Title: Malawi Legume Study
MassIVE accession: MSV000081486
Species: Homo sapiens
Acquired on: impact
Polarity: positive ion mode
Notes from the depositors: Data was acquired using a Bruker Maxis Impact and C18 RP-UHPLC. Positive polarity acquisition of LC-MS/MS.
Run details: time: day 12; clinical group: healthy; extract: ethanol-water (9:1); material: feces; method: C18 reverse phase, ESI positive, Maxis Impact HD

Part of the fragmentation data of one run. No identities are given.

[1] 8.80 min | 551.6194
|MZ|intensity|
|---:|---:|
|90.9712|35|
|150.9314|16|
|158.9628|19|
|184.8891|25|
|185.0775|26|
|188.8814|16|
|216.9274|36|
|219.0636|20|
|226.9530|25|
|235.0539|19|
|243.0635|19|
|282.8243|17|
|292.9719|30|
|298.3488|100|
|384.7421|36|
|391.7261|16|
|415.3205|22|
|452.1852|17|
|464.7259|17|
|466.7310|18|
|486.7935|16|
|505.6750|22|

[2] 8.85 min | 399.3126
|MZ|intensity|
|---:|---:|
|90.9746|5|
|152.9708|6|
|182.8954|11|
|184.8874|14|
|197.9935|8|
|198.0826|7|
|209.9114|6|
|230.9862|10|
|284.8104|7|
|302.8242|7|
|308.9158|6|
|330.2426|11|
|351.8296|5|
|358.1502|5|
|376.9647|6|
|378.8203|7|
|397.1717|5|
|397.2876|14|
|399.3112|100|

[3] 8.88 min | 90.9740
|MZ|intensity|
|---:|---:|
|88.0023|100|
|88.5043|45|
|89.0026|27|
|89.0428|45|

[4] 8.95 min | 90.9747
|MZ|intensity|
|---:|---:|
|79.9868|39|
|88.0020|100|
|89.0045|48|

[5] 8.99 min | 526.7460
|MZ|intensity|
|---:|---:|
|90.9782|11|
|134.0190|7|
|158.9669|18|
|184.8874|6|
|188.9058|7|
|190.8663|4|
|190.9016|100|
|208.9100|19|
|224.9742|5|
|226.9513|13|
|242.8501|4|
|252.8741|16|
|284.8115|6|
|302.8631|5|
|324.7872|5|
|344.7739|4|
|358.8089|8|
|447.7181|4|
|523.6130|8|
|524.3086|5|
|524.6052|6|
|524.8162|7|

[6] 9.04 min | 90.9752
|MZ|intensity|
|---:|---:|
|78.6885|64|
|88.0041|100|
|88.4117|50|
|89.0038|44|

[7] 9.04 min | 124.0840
|MZ|intensity|
|---:|---:|
|83.0471|1|
|83.0623|1|
|107.0583|1|
|124.0866|100|

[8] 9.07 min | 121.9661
|MZ|intensity|
|---:|---:|
|81.0454|6|
|121.9669|100|

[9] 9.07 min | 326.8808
|MZ|intensity|
|---:|---:|
|90.9757|100|
|99.0771|5|
|108.9859|7|
|116.9700|6|
|158.9623|66|
|184.8843|12|
|192.8758|13|
|228.8983|11|
|233.8995|5|
|235.8892|9|
|243.9455|8|
|248.9015|6|
|252.9123|7|
|253.0879|5|
|261.8926|10|
|279.9062|11|
|280.9111|8|
|286.9241|11|
|295.9227|5|
|316.7000|11|
|325.2629|8|

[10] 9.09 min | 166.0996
|MZ|intensity|
|---:|---:|
|84.0452|12|
|107.9773|6|
|120.0692|5|
|123.0822|7|
|124.0644|10|
|124.0861|100|
|125.0531|4|
|125.0662|6|
|125.0806|9|
|148.1105|6|
|150.0651|6|
|166.0968|83|

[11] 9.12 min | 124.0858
|MZ|intensity|
|---:|---:|
|83.0590|2|
|84.0422|1|
|97.0771|1|
|118.0099|1|
|124.0864|100|

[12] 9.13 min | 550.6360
|MZ|intensity|
|---:|---:|
|80.9490|2|
|148.9352|3|
|156.0603|2|
|156.9837|2|
|187.0035|3|
|216.9211|3|
|218.9209|5|
|243.0735|3|
|243.9425|2|
|282.2760|2|
|298.3471|16|
|299.3498|2|
|334.9273|2|
|345.2406|2|
|380.9569|2|
|382.9985|3|
|384.7336|2|
|480.7035|2|
|516.4849|3|
|530.3385|3|
|534.4985|4|
|550.6302|100|
